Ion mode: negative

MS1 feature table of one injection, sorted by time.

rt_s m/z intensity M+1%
369 519.313 5.6e1 -
369 206.974 1.8e1 -
369 603.348 1.1e1 -
370 521.337 2.8e1 -
370 739.230 1.0e1 -
370 352.860 7.1e0 -
370 207.105 6.1e0 -
371 552.196 1.9e1 -
371 889.199 8.2e0 -
371 551.178 6.2e1 -
371 134.990 1.5e1 -
371 888.166 1.2e1 -
371 621.360 8.6e0 -
372 789.267 5.2e1 -
372 741.102 6.1e0 -
373 691.101 2.7e1 -
373 389.127 1.6e1 -
373 577.342 5.1e0 -
373 144.925 1.2e1 -
373 119.000 8.2e0 -
373 523.370 7.1e0 -
375 102.951 3.1e1 -
375 206.975 2.6e1 -
375 690.089 1.6e1 -
376 100.934 1.8e1 -
376 262.867 1.3e1 -
376 577.320 9.1e0 -
376 352.855 1.2e1 -
376 172.878 6.1e0 -
377 103.921 1.5e1 -
377 134.896 9.1e0 -
378 607.348 1.1e1 -
378 162.888 6.9e0 -
379 521.318 1.9e1 -
379 190.928 1.2e1 -
379 501.325 6.1e0 -
379 712.023 5.1e0 -
380 218.876 1.1e1 -
380 574.247 7.1e0 -
380 114.940 9.0e0 -
381 137.013 4.2e1 -
381 469.176 1.8e1 -
381 631.286 8.5e0 -
382 117.931 1.5e1 -
382 572.217 8.1e0 -
382 642.110 1.5e1 -
382 133.016 1.1e1 -
382 135.117 9.2e0 -
382 657.102 6.2e0 -
383 179.111 4.4e1 -
383 595.114 2.5e1 -
383 223.104 2.4e1 -
383 591.027 6.1e0 -
383 101.027 5.1e0 -
383 640.110 5.7e1 -
383 612.120 1.7e1 -
383 162.986 1.6e1 -
383 615.298 1.2e1 -
383 218.868 9.1e0 -
384 185.040 1.3e1 -
384 203.058 9.1e0 -
384 115.924 3.5e1 -
384 677.291 6.1e0 -
385 146.943 2.4e1 -
385 112.983 1.0e1 -
385 563.340 9.1e0 -
385 125.928 9.4e0 -
386 190.932 1.4e1 -
386 217.862 7.1e0 -
386 562.334 6.1e0 -
387 607.359 8.1e0 -
387 125.882 7.1e0 -
387 134.900 6.1e0 -
387 605.358 2.5e1 -
388 115.923 2.9e1 -
388 145.939 1.4e1 -
388 543.322 8.1e0 -
388 521.333 8.1e0 -
388 134.988 7.9e0 -
389 162.990 2.0e1 -
390 206.976 2.2e1 -
390 134.992 1.3e1 -
390 449.202 7.9e0 -
390 623.197 4.7e1 -
391 137.010 4.1e1 -
391 173.873 1.6e1 -
392 115.921 3.2e1 -
392 187.853 1.1e1 -
392 270.855 6.5e0 -
392 478.132 4.5e1 -
392 262.868 1.0e1 -
392 118.929 6.5e0 -
393 478.126 5.8e1 17
393 789.266 1.8e1 -
393 134.901 6.1e0 -
393 178.977 1.3e1 -
394 103.924 1.4e1 -
394 101.938 1.1e1 -
394 263.874 7.1e0 -
394 471.198 5.0e1 -
394 115.925 3.2e1 -
394 657.122 7.8e0 -
394 125.934 6.1e0 -
395 173.878 1.8e1 -
395 134.994 1.2e1 -
396 145.933 1.8e1 -
396 101.943 1.6e1 -
397 352.863 9.1e0 -
397 469.782 1.3e1 -
397 789.281 1.0e1 -
398 137.012 3.9e1 -
399 183.020 1.4e1 -
400 217.858 9.1e0 -
400 471.188 2.4e1 -
400 623.192 7.1e0 -
401 605.370 1.2e1 -
403 448.072 7.1e0 -
403 490.122 2.8e1 -
403 206.978 2.7e1 -
403 507.121 1.9e1 -
404 506.125 6.3e1 -
404 172.873 8.3e0 -
404 134.989 1.6e1 -
404 165.905 7.1e0 -
405 114.942 1.5e1 -
405 112.985 8.1e0 -
405 146.941 2.0e1 -
405 144.925 1.7e1 -
405 162.984 1.5e1 -
406 145.934 2.1e1 -
406 535.074 1.7e1 -
407 492.109 2.1e1 -
407 103.922 1.7e1 -
408 183.016 1.2e1 -
409 217.864 1.4e1 -
409 543.320 1.2e1 -
410 603.346 1.8e1 -
410 112.991 7.5e0 -
410 155.864 7.1e0 -
410 135.903 8.1e0 -
411 134.992 2.0e1 -
412 118.997 1.1e1 -
413 604.341 1.2e1 -
415 125.879 8.5e0 -
415 446.142 2.9e1 -
415 103.925 1.7e1 -
415 146.938 1.6e1 -
416 114.941 9.1e0 -
416 216.861 8.5e0 -
417 129.935 6.1e0 -
418 262.859 1.6e1 -
418 134.895 8.1e0 -
418 104.927 5.2e0 -
418 188.855 5.1e0 -
418 162.985 2.1e1 -
419 137.012 4.2e1 -
419 103.921 1.7e1 -
419 603.353 1.0e1 -
419 112.988 7.1e0 -
419 187.984 6.1e0 -
420 352.861 1.0e1 -
420 173.873 1.4e1 -
421 136.894 5.5e0 -
422 172.871 9.1e0 -
422 262.868 1.4e1 -
425 100.935 2.8e1 -
426 206.978 2.5e1 -
426 142.944 6.1e0 -
426 272.795 6.6e0 -
427 135.906 1.0e1 -
427 127.940 5.5e0 -
428 127.876 6.5e0 -
428 117.933 2.1e1 -
429 123.907 6.1e0 -
430 125.931 1.3e1 -
430 134.899 8.1e0 -
430 187.861 8.1e0 -
430 117.930 2.0e1 -
431 183.019 1.6e1 -
431 173.870 1.5e1 -
432 235.925 7.1e0 -
433 100.933 2.3e1 -
433 103.924 1.7e1 -
433 125.933 1.3e1 -
433 134.895 7.1e0 -
433 218.873 1.5e1 -
433 126.936 6.1e0 -
433 187.977 5.1e0 -
434 112.989 9.1e0 -
434 144.925 2.3e1 -
434 587.339 5.1e0 -
435 136.895 8.1e0 -
435 137.012 4.6e1 -
435 101.948 9.2e0 -
436 127.873 6.6e0 -
436 172.869 1.0e1 -
437 545.342 5.1e0 -
438 183.021 1.7e1 -
438 457.810 6.1e0 -
439 178.984 1.6e1 -
